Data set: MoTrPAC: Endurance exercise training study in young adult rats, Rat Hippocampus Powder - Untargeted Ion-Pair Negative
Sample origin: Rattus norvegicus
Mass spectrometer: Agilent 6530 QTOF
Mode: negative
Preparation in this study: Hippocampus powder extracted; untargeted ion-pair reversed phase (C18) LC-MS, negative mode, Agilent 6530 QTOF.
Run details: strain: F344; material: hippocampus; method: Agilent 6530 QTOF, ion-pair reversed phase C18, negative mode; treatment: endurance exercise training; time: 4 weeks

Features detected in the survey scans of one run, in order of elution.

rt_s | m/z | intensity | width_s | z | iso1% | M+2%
143 | 454.215 | 1.5e3 | 5 | - | - | -
143 | 677.341 | 1.5e3 | 4 | - | - | -
143 | 517.141 | 1.5e3 | 17 | - | - | -
143 | 849.350 | 1.4e3 | 5 | - | - | -
143 | 484.162 | 1.4e3 | 10 | - | - | -
143 | 689.132 | 1.4e3 | 6 | - | - | -
143 | 778.278 | 1.4e3 | 7 | - | - | -
143 | 640.164 | 1.4e3 | 7 | - | - | -
143 | 665.156 | 1.3e3 | 8 | - | - | -
143 | 683.275 | 1.3e3 | 6 | - | - | -
143 | 431.079 | 1.3e3 | 8 | - | - | -
143 | 288.077 | 1.2e3 | 25 | - | - | -
143 | 792.183 | 1.1e3 | 7 | - | - | -
144 | 430.224 | 4.0e3 | 8 | 1 | 32 | -
144 | 558.163 | 3.9e3 | 8 | 1 | 54 | -
144 | 472.125 | 3.8e3 | 12 | 1 | 30 | -
144 | 512.227 | 3.7e3 | 8 | 1 | 27 | -
144 | 289.185 | 3.5e3 | 7 | - | - | -
144 | 523.157 | 3.4e3 | 12 | - | - | -
144 | 402.159 | 3.4e3 | 11 | - | - | -
144 | 643.174 | 3.2e3 | 10 | 1 | 34 | 58
144 | 702.293 | 3.1e3 | 9 | - | - | -
144 | 631.220 | 2.9e3 | 11 | - | - | -
144 | 567.191 | 2.9e3 | 9 | - | - | -
144 | 487.090 | 2.8e3 | 12 | - | - | -
144 | 714.246 | 2.8e3 | 7 | - | - | -
144 | 212.090 | 2.8e3 | 11 | - | - | -
144 | 564.182 | 2.7e3 | 7 | - | - | -
144 | 583.302 | 2.6e3 | 6 | - | - | -
144 | 442.262 | 2.5e3 | 8 | - | - | -
144 | 530.200 | 2.4e3 | 5 | - | - | -
144 | 720.267 | 2.1e3 | 7 | 1 | 42 | -
144 | 529.177 | 1.9e3 | 21 | - | - | -
144 | 676.231 | 1.6e3 | 13 | - | - | -
144 | 671.323 | 1.6e3 | 8 | - | - | -
144 | 692.205 | 1.4e3 | 5 | - | - | -
144 | 379.174 | 1.4e3 | 7 | - | - | -
144 | 464.039 | 1.3e3 | 17 | - | - | -
144 | 570.013 | 1.3e3 | 13 | - | - | -
144 | 453.193 | 1.3e3 | 17 | - | - | -
144 | 566.183 | 1.3e3 | 6 | - | - | -
144 | 543.126 | 1.3e3 | 5 | - | - | -
144 | 852.186 | 1.3e3 | 8 | - | - | -
144 | 653.201 | 1.2e3 | 11 | - | - | -
144 | 659.139 | 1.2e3 | 8 | - | - | -
144 | 465.145 | 1.2e3 | 8 | - | - | -
144 | 457.125 | 1.1e3 | 11 | - | - | -
145 | 359.150 | 4.5e3 | 9 | - | - | -
145 | 555.235 | 2.5e3 | 9 | - | - | -
145 | 99.926 | 2.2e3 | 20 | - | - | -
145 | 110.025 | 2.2e3 | 11 | - | - | -
145 | 718.259 | 2.2e3 | 7 | - | - | -
145 | 552.058 | 1.9e3 | 28 | - | - | -
145 | 796.250 | 1.8e3 | 8 | - | - | -
145 | 707.117 | 1.6e3 | 8 | - | - | -
145 | 683.123 | 1.5e3 | 10 | - | - | -
145 | 570.138 | 1.5e3 | 4 | - | - | -
145 | 617.113 | 1.5e3 | 6 | - | - | -
145 | 618.222 | 1.4e3 | 7 | - | - | -
145 | 539.127 | 1.3e3 | 8 | - | - | -
145 | 648.181 | 1.3e3 | 11 | - | - | -
145 | 688.184 | 1.3e3 | 18 | - | - | -
145 | 417.071 | 1.2e3 | 7 | - | - | -
145 | 681.136 | 1.2e3 | 14 | - | - | -
145 | 831.227 | 1.2e3 | 6 | - | - | -
145 | 833.241 | 1.1e3 | 8 | - | - | -
146 | 430.077 | 3.9e3 | 13 | - | - | -
146 | 325.065 | 3.3e3 | 12 | - | - | -
146 | 512.080 | 3.0e3 | 12 | 1 | 42 | 45
146 | 132.924 | 2.6e3 | 11 | - | - | -
146 | 605.158 | 2.0e3 | 14 | - | - | -
146 | 647.183 | 1.8e3 | 7 | - | - | -
146 | 610.061 | 1.7e3 | 14 | - | - | -
146 | 412.114 | 1.6e3 | 9 | - | - | -
146 | 545.047 | 1.4e3 | 10 | - | - | -
146 | 574.097 | 1.4e3 | 12 | - | - | -
146 | 599.142 | 1.3e3 | 21 | - | - | -
146 | 436.095 | 1.3e3 | 10 | - | - | -
146 | 738.174 | 1.2e3 | 8 | - | - | -
146 | 827.222 | 1.2e3 | 5 | - | - | -
146 | 200.057 | 1.2e3 | 8 | - | - | -
147 | 509.113 | 4.3e3 | 12 | 1 | 23 | -
147 | 576.110 | 3.3e3 | 11 | - | - | -
147 | 543.050 | 2.4e3 | 13 | - | - | -
147 | 572.098 | 2.3e3 | 13 | - | - | -
147 | 588.068 | 2.1e3 | 10 | - | - | -
147 | 560.148 | 1.8e3 | 14 | - | - | -
147 | 591.115 | 1.5e3 | 11 | - | - | -
147 | 114.934 | 1.5e3 | 14 | - | - | -
147 | 663.153 | 1.5e3 | 8 | - | - | -
147 | 432.073 | 1.5e3 | 10 | - | - | -
147 | 569.092 | 1.4e3 | 12 | - | - | -
147 | 479.144 | 1.4e3 | 11 | - | - | -
147 | 342.988 | 1.3e3 | 13 | - | - | -
147 | 306.051 | 1.2e3 | 7 | - | - | -
147 | 787.140 | 1.2e3 | 11 | - | - | -
147 | 115.922 | 1.2e3 | 13 | - | - | -
147 | 696.125 | 1.2e3 | 9 | - | - | -
147 | 428.075 | 1.2e3 | 9 | - | - | -
148 | 359.004 | 4.7e3 | 15 | 1 | 15 | 81
148 | 554.128 | 3.8e3 | 15 | - | - | -
148 | 401.052 | 3.4e3 | 11 | - | - | -
148 | 494.108 | 2.9e3 | 12 | - | - | -
148 | 117.929 | 2.1e3 | 18 | - | - | -
148 | 416.017 | 1.9e3 | 15 | - | - | -
148 | 536.058 | 1.9e3 | 10 | - | - | -
148 | 612.047 | 1.6e3 | 13 | - | - | -
148 | 656.173 | 1.5e3 | 10 | - | - | -
148 | 692.057 | 1.4e3 | 15 | - | - | -
148 | 378.117 | 1.2e3 | 6 | - | - | -
148 | 710.040 | 1.2e3 | 15 | - | - | -
149 | 505.037 | 2.8e3 | 11 | - | - | -
149 | 540.044 | 2.5e3 | 12 | - | - | -
149 | 534.076 | 2.4e3 | 14 | - | - | -
149 | 565.034 | 1.7e3 | 9 | - | - | -
149 | 382.981 | 1.5e3 | 14 | - | - | -
149 | 516.993 | 1.4e3 | 17 | - | - | -
149 | 443.003 | 1.3e3 | 18 | - | - | -
149 | 347.047 | 1.1e3 | 10 | - | - | -
150 | 423.033 | 3.8e3 | 12 | - | - | -
150 | 407.068 | 1.7e3 | 13 | - | - | -
150 | 616.078 | 1.6e3 | 14 | - | - | -
150 | 483.053 | 1.5e3 | 17 | - | - | -
150 | 451.981 | 1.4e3 | 9 | - | - | -
151 | 441.006 | 2.8e3 | 13 | - | - | -
151 | 134.047 | 1.8e3 | 9 | - | - | -
151 | 523.010 | 1.6e3 | 13 | - | - | -
151 | 456.992 | 1.3e3 | 8 | - | - | -
151 | 516.987 | 1.3e3 | 10 | - | - | -
151 | 634.058 | 1.1e3 | 10 | - | - | -
152 | 546.042 | 1.8e3 | 22 | - | - | -
152 | 59.015 | 1.7e3 | 8 | - | - | -
152 | 1051.949 | 1.6e3 | 24 | - | - | -
152 | 1079.942 | 1.4e3 | 33 | - | - | -
152 | 587.038 | 1.3e3 | 7 | - | - | -
152 | 720.977 | 1.2e3 | 5 | - | - | -
153 | 572.945 | 1.4e3 | 20 | - | - | -
153 | 392.964 | 1.2e3 | 15 | - | - | -
153 | 716.943 | 1.1e3 | 6 | - | - | -
154 | 640.964 | 1.4e3 | 18 | - | - | -
154 | 620.997 | 1.4e3 | 17 | - | - | -
154 | 738.938 | 1.1e3 | 9 | - | - | -
155 | 756.929 | 1.2e3 | 7 | - | - | -
155 | 598.958 | 1.2e3 | 17 | - | - | -
155 | 698.938 | 1.1e3 | 8 | - | - | -
156 | 556.970 | 3.4e3 | 18 | - | - | -
156 | 638.971 | 2.1e3 | 16 | - | - | -
156 | 720.966 | 1.4e3 | 6 | - | - | -
156 | 558.965 | 1.3e3 | 17 | - | - | -
156 | 796.959 | 1.3e3 | 8 | - | - | -
157 | 374.993 | 2.1e3 | 21 | - | - | -
157 | 574.950 | 1.9e3 | 15 | - | - | -
157 | 680.959 | 1.4e3 | 21 | - | - | -
157 | 734.929 | 1.2e3 | 10 | - | - | -
157 | 217.854 | 1.2e3 | 21 | - | - | -
157 | 955.971 | 1.1e3 | 17 | - | - | -
158 | 474.968 | 2.4e3 | 18 | - | - | -
158 | 456.996 | 1.6e3 | 15 | - | - | -
158 | 516.955 | 1.5e3 | 22 | - | - | -
158 | 614.923 | 1.5e3 | 10 | - | - | -
158 | 505.000 | 1.4e3 | 17 | - | - | -
158 | 658.946 | 1.4e3 | 14 | - | - | -
158 | 562.985 | 1.4e3 | 14 | - | - | -
158 | 476.964 | 1.3e3 | 16 | - | - | -
158 | 675.950 | 1.2e3 | 11 | - | - | -
158 | 510.934 | 1.2e3 | 14 | - | - | -
159 | 216.854 | 3.1e3 | 55 | - | - | -
159 | 463.012 | 2.9e3 | 13 | - | - | -
159 | 299.007 | 1.7e3 | 24 | - | - | -
159 | 532.925 | 1.4e3 | 13 | - | - | -
159 | 580.984 | 1.4e3 | 18 | - | - | -
159 | 422.997 | 1.3e3 | 12 | - | - | -
159 | 398.982 | 1.2e3 | 20 | - | - | -
160 | 534.927 | 1.2e3 | 19 | - | - | -
161 | 234.976 | 1.8e3 | 14 | - | - | -
161 | 576.941 | 1.3e3 | 18 | - | - | -
162 | 217.003 | 3.0e3 | 23 | - | - | -
162 | 480.984 | 2.5e3 | 18 | - | - | -
163 | 381.009 | 1.5e3 | 24 | - | - | -
164 | 511.953 | 1.2e3 | 8 | - | - | -
169 | 982.008 | 1.4e3 | 20 | - | - | -
178 | 129.061 | 1.4e3 | 7 | - | - | -
192 | 217.003 | 2.0e3 | 29 | - | - | -
193 | 558.960 | 1.3e3 | 16 | - | - | -
193 | 574.944 | 1.2e3 | 18 | - | - | -
195 | 422.998 | 1.6e3 | 16 | - | - | -
195 | 616.932 | 1.2e3 | 21 | - | - | -
200 | 102.976 | 1.2e3 | 16 | - | - | -
200 | 392.965 | 1.1e3 | 15 | - | - | -
208 | 118.926 | 1.2e3 | 11 | - | - | -
210 | 598.957 | 1.6e3 | 29 | - | - | -
210 | 574.949 | 1.4e3 | 19 | - | - | -
213 | 134.895 | 1.5e3 | 3 | - | - | -
215 | 722.025 | 1.2e3 | 4 | - | - | -
216 | 436.108 | 1.6e3 | 23 | - | - | -
217 | 353.029 | 2.1e3 | 9 | - | - | -
218 | 366.999 | 4.5e3 | 9 | - | - | -
219 | 131.915 | 1.2e3 | 4 | - | - | -
220 | 227.961 | 4.5e3 | 19 | - | - | -
220 | 100.934 | 3.5e3 | 19 | - | - | -
221 | 98.025 | 1.2e3 | 8 | - | - | -
222 | 349.019 | 1.7e3 | 20 | - | - | -
222 | 293.099 | 1.4e3 | 9 | - | - | -
222 | 117.929 | 1.2e3 | 16 | - | - | -
224 | 181.976 | 1.9e3 | 17 | - | - | -
225 | 415.130 | 1.6e3 | 18 | - | - | -
225 | 165.960 | 1.3e3 | 13 | - | - | -
226 | 216.962 | 2.7e3 | 15 | - | - | -
226 | 133.924 | 1.3e3 | 12 | - | - | -
227 | 267.074 | 1.8e3 | 17 | - | - | -
227 | 202.983 | 1.2e3 | 18 | - | - | -
229 | 315.081 | 3.6e3 | 23 | - | - | -
229 | 346.012 | 1.5e3 | 27 | - | - | -
229 | 368.000 | 1.3e3 | 12 | - | - | -
230 | 478.098 | 1.5e3 | 16 | - | - | -
230 | 332.050 | 1.2e3 | 24 | - | - | -
232 | 243.977 | 2.4e3 | 11 | - | - | -
232 | 678.064 | 1.6e3 | 27 | - | - | -
233 | 337.063 | 1.4e3 | 17 | - | - | -
237 | 515.046 | 2.2e3 | 10 | 1 | 47 | -
237 | 909.034 | 1.5e3 | 6 | - | - | -
237 | 906.025 | 1.1e3 | 6 | 1 | 82 | 48
238 | 722.027 | 1.7e3 | 7 | 1 | 58 | -
238 | 522.063 | 1.4e3 | 10 | - | - | -
238 | 538.032 | 1.2e3 | 8 | - | - | -
239 | 700.045 | 1.9e3 | 8 | 1 | 36 | -
239 | 537.026 | 1.3e3 | 6 | - | - | -
243 | 1079.941 | 1.8e3 | 20 | 1 | 40 | -
244 | 117.929 | 1.4e3 | 10 | - | - | -
244 | 429.138 | 1.1e3 | 9 | - | - | -
246 | 216.853 | 1.4e3 | 14 | - | - | -
246 | 159.939 | 1.1e3 | 4 | - | - | -
247 | 118.926 | 1.2e3 | 9 | - | - | -
247 | 201.958 | 1.2e3 | 6 | - | - | -
247 | 217.004 | 1.1e3 | 15 | - | - | -
248 | 130.944 | 1.4e3 | 11 | - | - | -
249 | 199.852 | 1.8e3 | 11 | - | - | -
249 | 102.976 | 1.3e3 | 10 | - | - | -
254 | 415.122 | 1.7e3 | 8 | - | - | -
256 | 317.981 | 1.7e3 | 7 | - | - | -
256 | 303.014 | 1.7e3 | 12 | - | - | -
256 | 601.071 | 1.1e3 | 6 | 1 | 61 | -
258 | 320.988 | 2.3e3 | 12 | - | - | -
258 | 318.987 | 1.8e3 | 11 | - | - | -
258 | 472.999 | 1.4e3 | 9 | 1 | 48 | -
258 | 639.974 | 1.2e3 | 12 | 1 | 60 | 57
258 | 637.972 | 1.1e3 | 11 | - | - | -
259 | 125.966 | 4.2e3 | 9 | - | - | -
259 | 100.934 | 4.0e3 | 10 | - | - | -
259 | 622.002 | 1.5e3 | 11 | - | - | -
259 | 113.926 | 1.4e3 | 9 | - | - | -
259 | 643.984 | 1.3e3 | 10 | - | - | -
259 | 636.967 | 1.2e3 | 10 | - | - | -
260 | 442.068 | 1.5e3 | 18 | - | - | -
261 | 303.017 | 1.3e3 | 6 | - | - | -
267 | 365.135 | 1.6e3 | 13 | - | - | -
268 | 498.172 | 2.0e3 | 11 | 1 | 36 | -
272 | 216.854 | 1.1e3 | 22 | - | - | -
273 | 982.996 | 2.7e3 | 5 | - | - | -
274 | 1122.959 | 4.1e3 | 4 | - | - | -
274 | 1155.978 | 1.8e3 | 7 | - | - | -
274 | 1062.020 | 1.6e3 | 7 | - | - | -
274 | 199.851 | 1.6e3 | 22 | - | - | -
274 | 1023.980 | 1.3e3 | 14 | - | - | -
280 | 159.941 | 1.6e3 | 41 | - | - | -
280 | 442.084 | 1.5e3 | 8 | - | - | -
281 | 164.071 | 1.5e3 | 5 | - | - | -
281 | 470.978 | 1.1e3 | 17 | - | - | -
282 | 580.025 | 1.2e3 | 15 | - | - | -
282 | 404.064 | 1.2e3 | 13 | - | - | -
283 | 474.969 | 1.2e3 | 38 | - | - | -
288 | 652.179 | 1.5e3 | 15 | - | - | -
291 | 634.154 | 1.5e3 | 20 | - | - | -
294 | 975.207 | 3.2e3 | 10 | 1 | 36 | -
294 | 660.054 | 1.3e3 | 13 | - | - | -
294 | 603.041 | 1.3e3 | 14 | - | - | -
295 | 569.103 | 4.0e3 | 19 | 1 | 24 | -
295 | 645.089 | 2.1e3 | 17 | 1 | 43 | -
295 | 383.115 | 1.3e3 | 11 | - | - | -
296 | 997.188 | 2.1e3 | 11 | - | - | -
297 | 627.017 | 1.2e3 | 29 | - | - | -
298 | 217.003 | 1.9e3 | 32 | - | - | -
298 | 117.929 | 1.1e3 | 56 | - | - | -
302 | 234.976 | 1.4e3 | 38 | - | - | -
302 | 134.895 | 1.3e3 | 28 | - | - | -
303 | 130.944 | 2.6e3 | 24 | - | - | -
305 | 118.925 | 2.4e3 | 37 | - | - | -
305 | 623.883 | 1.2e3 | 20 | - | - | -
308 | 574.944 | 1.1e3 | 28 | - | - | -
311 | 425.079 | 1.2e3 | 6 | - | - | -
313 | 544.979 | 3.0e3 | 13 | 1 | 34 | -
313 | 543.021 | 1.6e3 | 16 | - | - | -
313 | 557.985 | 1.5e3 | 16 | - | - | -
314 | 913.093 | 1.6e3 | 6 | - | - | -
314 | 447.922 | 1.4e3 | 32 | - | - | -
314 | 625.024 | 1.2e3 | 9 | - | - | -
315 | 891.113 | 4.0e3 | 7 | 1 | 37 | -
315 | 467.035 | 2.7e3 | 18 | - | - | -
315 | 529.924 | 1.8e3 | 24 | - | - | -
315 | 560.992 | 1.2e3 | 18 | - | - | -
316 | 141.017 | 1.5e3 | 32 | - | - | -
316 | 558.990 | 1.3e3 | 20 | - | - | -
316 | 579.975 | 1.1e3 | 15 | - | - | -
316 | 944.023 | 1.1e3 | 9 | - | - | -
317 | 102.976 | 3.1e3 | 30 | - | - | -
317 | 603.917 | 1.1e3 | 5 | - | - | -
319 | 429.949 | 1.2e3 | 45 | - | - | -
321 | 779.119 | 1.6e3 | 5 | - | - | -
321 | 504.935 | 1.3e3 | 16 | - | - | -
322 | 132.923 | 1.2e3 | 8 | - | - | -
323 | 333.060 | 3.5e3 | 7 | - | - | -
323 | 291.989 | 1.2e3 | 9 | - | - | -
324 | 201.958 | 1.1e3 | 13 | - | - | -
325 | 135.030 | 2.9e3 | 13 | - | - | -
326 | 1122.958 | 1.2e3 | 28 | - | - | -
327 | 433.037 | 1.5e3 | 8 | - | - | -
328 | 210.044 | 1.2e3 | 11 | - | - | -
329 | 241.012 | 1.8e3 | 8 | - | - | -
330 | 479.913 | 1.3e3 | 5 | - | - | -
330 | 521.957 | 1.2e3 | 7 | - | - | -
331 | 469.036 | 2.4e3 | 6 | - | - | -
331 | 695.964 | 1.7e3 | 6 | - | - | -
332 | 517.977 | 3.1e3 | 8 | - | - | -
332 | 569.064 | 2.6e3 | 5 | - | - | -
332 | 595.936 | 2.2e3 | 7 | - | - | -
332 | 449.973 | 2.2e3 | 5 | - | - | -
332 | 502.974 | 1.1e3 | 5 | - | - | -
332 | 522.952 | 1.1e3 | 5 | - | - | -
332 | 598.943 | 1.1e3 | 5 | - | - | -
333 | 465.065 | 4.5e3 | 6 | 1 | 18 | -
333 | 417.948 | 3.2e3 | 12 | - | - | -
333 | 599.994 | 1.8e3 | 4 | - | - | -
333 | 422.930 | 1.6e3 | 4 | - | - | -
333 | 728.910 | 1.5e3 | 5 | - | - | -
333 | 659.017 | 1.3e3 | 4 | - | - | -
334 | 499.966 | 3.9e3 | 5 | - | - | -
334 | 347.025 | 3.7e3 | 8 | - | - | -
334 | 142.999 | 3.2e3 | 16 | - | - | -
334 | 483.076 | 1.7e3 | 5 | - | - | -
334 | 696.971 | 1.5e3 | 7 | 1 | 57 | -
334 | 89.025 | 1.5e3 | 8 | - | - | -
334 | 174.014 | 1.5e3 | 3 | - | - | -
334 | 471.053 | 1.4e3 | 7 | - | - | -
335 | 449.070 | 4.6e3 | 6 | - | - | -
335 | 447.016 | 1.1e3 | 10 | - | - | -
336 | 189.004 | 2.5e3 | 10 | - | - | -
336 | 630.898 | 2.3e3 | 10 | 1 | 43 | -
336 | 628.884 | 2.2e3 | 9 | - | - | -
336 | 117.019 | 1.4e3 | 7 | - | - | -
336 | 575.969 | 1.1e3 | 10 | - | - | -
336 | 730.923 | 1.1e3 | 6 | - | - | -
336 | 419.961 | 1.1e3 | 13 | - | - | -
337 | 596.943 | 3.7e3 | 19 | - | - | -
337 | 399.939 | 2.2e3 | 20 | - | - | -
337 | 444.091 | 1.7e3 | 6 | - | - | -
337 | 826.902 | 1.3e3 | 8 | - | - | -
338 | 830.926 | 2.6e3 | 12 | 1 | 58 | -
338 | 808.944 | 2.5e3 | 10 | - | - | -
338 | 828.916 | 2.0e3 | 11 | 1 | 38 | -
338 | 403.968 | 1.9e3 | 12 | - | - | -
338 | 365.036 | 1.8e3 | 8 | - | - | -
338 | 1022.924 | 1.3e3 | 10 | - | - | -
339 | 401.954 | 1.8e3 | 10 | - | - | -
339 | 563.021 | 1.2e3 | 9 | - | - | -
340 | 373.039 | 2.3e3 | 11 | - | - | -
340 | 1028.940 | 1.5e3 | 9 | 1 | 54 | -
340 | 565.036 | 1.5e3 | 12 | - | - | -
341 | 115.004 | 3.1e3 | 8 | - | - | -
341 | 632.912 | 2.8e3 | 11 | 1 | 43 | -
341 | 351.057 | 2.4e3 | 11 | - | - | -
341 | 721.965 | 1.8e3 | 10 | - | - | -
341 | 112.988 | 1.8e3 | 16 | - | - | -
341 | 895.983 | 1.7e3 | 9 | 1 | 48 | -
341 | 238.995 | 1.6e3 | 12 | - | - | -
341 | 512.030 | 1.5e3 | 8 | - | - | -
341 | 796.974 | 1.3e3 | 13 | 1 | 64 | -
342 | 587.104 | 5.0e3 | 6 | 1 | 24 | -
342 | 422.927 | 2.9e3 | 13 | - | - | -
342 | 99.009 | 2.7e3 | 10 | - | - | -
342 | 723.976 | 2.7e3 | 7 | 1 | 35 | -
342 | 738.201 | 1.8e3 | 8 | 1 | 36 | -
342 | 699.042 | 1.5e3 | 8 | - | - | -
342 | 919.978 | 1.2e3 | 8 | - | - | -
343 | 647.137 | 3.1e3 | 9 | 1 | 29 | -
344 | 511.028 | 4.7e3 | 10 | - | - | -
344 | 1109.305 | 1.5e3 | 6 | 1 | 61 | -
344 | 516.008 | 1.4e3 | 8 | - | - | -
345 | 645.120 | 2.0e3 | 10 | - | - | -
345 | 690.022 | 1.1e3 | 9 | 1 | 45 | -
345 | 371.023 | 1.1e3 | 14 | - | - | -
346 | 471.105 | 1.6e3 | 9 | - | - | -
346 | 462.033 | 1.4e3 | 8 | - | - | -
347 | 597.947 | 1.2e3 | 19 | - | - | -
348 | 628.883 | 1.3e3 | 4 | - | - | -
349 | 196.029 | 1.2e3 | 8 | - | - | -
350 | 367.052 | 3.1e3 | 8 | 1 | 13 | -
350 | 192.023 | 1.3e3 | 7 | - | - | -
352 | 147.030 | 4.7e3 | 8 | 1 | 10 | -
352 | 129.020 | 4.0e3 | 19 | - | - | -
352 | 535.027 | 2.1e3 | 4 | - | - | -
